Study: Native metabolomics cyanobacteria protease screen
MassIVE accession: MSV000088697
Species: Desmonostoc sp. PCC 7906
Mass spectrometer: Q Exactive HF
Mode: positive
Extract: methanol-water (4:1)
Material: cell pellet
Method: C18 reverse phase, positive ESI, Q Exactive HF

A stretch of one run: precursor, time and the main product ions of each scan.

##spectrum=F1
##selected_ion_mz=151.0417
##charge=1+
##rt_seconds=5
mass & Height \\
67.0550 & 21 \\
72.0545 & 13 \\
73.0473 & 29 \\
75.0267 & 27 \\
75.0442 & 39 \\
77.0235 & 25 \\
81.0703 & 23 \\
91.0577 & 28 \\
93.0376 & 16 \\
93.0545 & 36 \\
95.0858 & 35 \\
105.0701 & 15 \\
109.0648 & 16 \\
109.1014 & 31 \\
151.0421 & 100 \\

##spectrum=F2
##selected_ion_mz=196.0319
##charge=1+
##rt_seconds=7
mass & Height \\
72.5318 & 91 \\
97.2831 & 91 \\
135.9604 & 95 \\
151.6918 & 100 \\
157.4490 & 85 \\
182.4348 & 82 \\

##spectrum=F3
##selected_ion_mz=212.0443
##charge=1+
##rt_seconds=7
mass & Height \\
89.8951 & 55 \\
129.8289 & 52 \\
212.0449 & 100 \\

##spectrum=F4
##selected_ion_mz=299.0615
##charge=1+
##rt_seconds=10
mass & Height \\
73.0473 & 19 \\
75.0442 & 13 \\
171.0844 & 13 \\
220.9698 & 33 \\
250.2323 & 13 \\
268.9960 & 43 \\
283.0481 & 23 \\
285.0290 & 100 \\

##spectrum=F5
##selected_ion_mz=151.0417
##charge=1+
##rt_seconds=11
mass & Height \\
50.9088 & 13 \\
67.0545 & 21 \\
68.9242 & 12 \\
73.0475 & 47 \\
75.0266 & 29 \\
75.0442 & 36 \\
77.0235 & 21 \\
81.0701 & 36 \\
91.0579 & 36 \\
93.0377 & 18 \\
93.0548 & 35 \\
95.0340 & 26 \\
95.0860 & 32 \\
109.0654 & 24 \\
109.1014 & 29 \\
151.0414 & 100 \\

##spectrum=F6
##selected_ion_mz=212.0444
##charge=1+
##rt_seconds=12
mass & Height \\
67.9145 & 34 \\
130.9539 & 38 \\
178.8588 & 37 \\
212.0468 & 100 \\

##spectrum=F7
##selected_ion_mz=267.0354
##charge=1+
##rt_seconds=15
mass & Height \\
61.0112 & 3 \\
73.0474 & 100 \\
75.0267 & 3 \\
91.0578 & 94 \\
93.0369 & 2 \\
211.0269 & 6 \\
223.0267 & 3 \\
225.0430 & 7 \\
227.0219 & 12 \\
229.0014 & 39 \\
240.9467 & 6 \\
247.0126 & 6 \\
248.9887 & 4 \\
250.9690 & 5 \\
251.0019 & 6 \\
252.9834 & 26 \\
265.0194 & 19 \\
267.0351 & 22 \\

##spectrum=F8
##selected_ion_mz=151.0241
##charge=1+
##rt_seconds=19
mass & Height \\
67.0550 & 59 \\
81.0704 & 68 \\
93.0545 & 40 \\
95.0497 & 29 \\
95.0860 & 93 \\
105.0701 & 48 \\
107.0859 & 38 \\
109.0650 & 67 \\
109.1017 & 62 \\
123.0807 & 62 \\
131.9535 & 42 \\
133.1015 & 31 \\
151.0243 & 100 \\

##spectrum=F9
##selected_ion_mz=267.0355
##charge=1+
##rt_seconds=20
mass & Height \\
73.0474 & 100 \\
91.0578 & 81 \\
220.2483 & 18 \\
227.0230 & 9 \\
229.0016 & 29 \\
252.9833 & 14 \\
253.9543 & 10 \\
265.0201 & 9 \\
267.0317 & 9 \\

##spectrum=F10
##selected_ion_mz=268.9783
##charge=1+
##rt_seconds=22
mass & Height \\
63.0516 & 2 \\
91.0575 & 2 \\
224.2301 & 2 \\
226.2694 & 2 \\
266.9982 & 3 \\
268.9774 & 100 \\

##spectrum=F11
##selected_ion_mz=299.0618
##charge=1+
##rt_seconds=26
mass & Height \\
50.9343 & 5 \\
56.0629 & 5 \\
73.0471 & 5 \\
164.8504 & 6 \\
217.9659 & 27 \\
283.0305 & 20 \\
285.0272 & 10 \\
299.0615 & 100 \\

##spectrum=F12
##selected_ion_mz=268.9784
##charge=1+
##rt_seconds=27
mass & Height \\
73.0473 & 1 \\
77.1087 & 2 \\
160.8884 & 2 \\
201.8949 & 2 \\
224.2234 & 2 \\
266.9972 & 3 \\
268.9780 & 100 \\

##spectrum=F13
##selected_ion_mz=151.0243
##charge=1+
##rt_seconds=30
mass & Height \\
67.0547 & 33 \\
69.0343 & 25 \\
79.0546 & 23 \\
81.0703 & 54 \\
95.0495 & 42 \\
95.0859 & 62 \\
105.0702 & 38 \\
109.0651 & 49 \\
109.1010 & 39 \\
116.9662 & 25 \\
117.9666 & 42 \\
123.0811 & 26 \\
123.1170 & 37 \\
128.0192 & 31 \\
140.9835 & 25 \\
151.0244 & 100 \\

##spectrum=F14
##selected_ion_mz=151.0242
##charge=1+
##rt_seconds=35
mass & Height \\
54.0381 & 14 \\
59.9328 & 14 \\
79.0544 & 19 \\
81.0705 & 28 \\
95.0859 & 38 \\
105.0702 & 34 \\
109.0650 & 41 \\
116.9661 & 16 \\
117.9663 & 34 \\
123.0807 & 26 \\
151.0241 & 100 \\

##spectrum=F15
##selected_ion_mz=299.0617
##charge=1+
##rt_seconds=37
mass & Height \\
73.0474 & 4 \\
115.8458 & 4 \\
281.0501 & 8 \\
283.0306 & 16 \\
285.0279 & 15 \\
299.0614 & 100 \\

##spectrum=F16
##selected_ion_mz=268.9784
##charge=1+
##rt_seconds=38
mass & Height \\
53.2507 & 1 \\
87.5791 & 2 \\
88.4443 & 1 \\
149.6869 & 1 \\
185.9429 & 2 \\
222.8703 & 2 \\
268.9777 & 100 \\

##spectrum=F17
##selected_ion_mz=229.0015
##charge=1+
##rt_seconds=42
mass & Height \\
99.1047 & 5 \\
117.9956 & 5 \\
186.9530 & 5 \\
229.0011 & 100 \\

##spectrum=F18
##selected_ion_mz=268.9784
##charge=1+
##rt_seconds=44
mass & Height \\
69.0708 & 2 \\
222.8556 & 3 \\
253.9535 & 2 \\
266.9979 & 3 \\
268.9779 & 100 \\

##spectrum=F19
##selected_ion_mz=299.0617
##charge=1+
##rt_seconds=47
mass & Height \\
87.0894 & 4 \\
281.0519 & 6 \\
283.0298 & 20 \\
285.0286 & 9 \\
299.0618 & 100 \\

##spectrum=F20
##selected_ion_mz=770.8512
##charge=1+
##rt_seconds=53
mass & Height \\
90.9771 & 54 \\
158.9641 & 53 \\
226.9514 & 100 \\
294.9387 & 3 \\
362.9259 & 11 \\

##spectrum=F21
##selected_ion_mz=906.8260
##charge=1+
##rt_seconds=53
mass & Height \\
90.9771 & 40 \\
158.9641 & 46 \\
226.9515 & 100 \\
294.9380 & 5 \\
362.9263 & 21 \\
430.9140 & 8 \\

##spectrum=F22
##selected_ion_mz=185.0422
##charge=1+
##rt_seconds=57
mass & Height \\
69.0705 & 1 \\
70.0656 & 2 \\
72.0813 & 3 \\
86.0970 & 14 \\
185.0421 & 100 \\

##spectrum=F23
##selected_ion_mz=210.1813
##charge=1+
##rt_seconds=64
mass & Height \\
57.0706 & 8 \\
62.0191 & 2 \\
74.0970 & 100 \\
105.9177 & 2 \\

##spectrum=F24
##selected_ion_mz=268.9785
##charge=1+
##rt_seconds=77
mass & Height \\
50.0172 & 2 \\
57.0704 & 2 \\
84.1034 & 2 \\
136.0618 & 4 \\
161.9586 & 2 \\
219.0563 & 7 \\
254.9623 & 3 \\
266.9976 & 3 \\
268.9775 & 100 \\

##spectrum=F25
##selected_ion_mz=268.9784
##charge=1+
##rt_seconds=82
mass & Height \\
69.0705 & 2 \\
83.0860 & 2 \\
153.0410 & 2 \\
224.0016 & 3 \\
254.9619 & 4 \\
266.9978 & 3 \\
268.9778 & 100 \\

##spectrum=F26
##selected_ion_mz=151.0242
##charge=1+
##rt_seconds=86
mass & Height \\
61.0113 & 12 \\
72.9377 & 3 \\
73.0474 & 65 \\
75.0267 & 5 \\
81.0703 & 3 \\
91.0578 & 100 \\
93.0367 & 5 \\
95.0494 & 3 \\
95.0861 & 3 \\
117.9663 & 3 \\
134.0859 & 3 \\
136.0374 & 4 \\
151.0243 & 12 \\

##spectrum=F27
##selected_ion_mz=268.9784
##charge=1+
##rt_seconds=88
mass & Height \\
69.8802 & 2 \\
84.0806 & 2 \\
214.1180 & 2 \\
224.2507 & 4 \\
268.9778 & 100 \\

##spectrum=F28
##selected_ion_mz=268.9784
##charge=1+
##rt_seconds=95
mass & Height \\
55.0551 & 2 \\
218.7913 & 9 \\
254.9610 & 3 \\
266.9991 & 4 \\
268.9780 & 100 \\

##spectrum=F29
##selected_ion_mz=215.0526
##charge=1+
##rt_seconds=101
mass & Height \\
55.0549 & 7 \\
74.0969 & 17 \\
83.0863 & 8 \\
86.0967 & 6 \\
97.1018 & 10 \\
111.8950 & 7 \\
113.9643 & 7 \\
116.0710 & 7 \\
136.9531 & 7 \\
145.1017 & 6 \\
201.9227 & 7 \\
215.0524 & 100 \\

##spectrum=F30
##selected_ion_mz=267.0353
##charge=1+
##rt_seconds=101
mass & Height \\
73.0474 & 67 \\
91.0578 & 70 \\
138.9530 & 21 \\
217.7968 & 100 \\
229.0006 & 28 \\
240.9470 & 30 \\
250.9729 & 19 \\
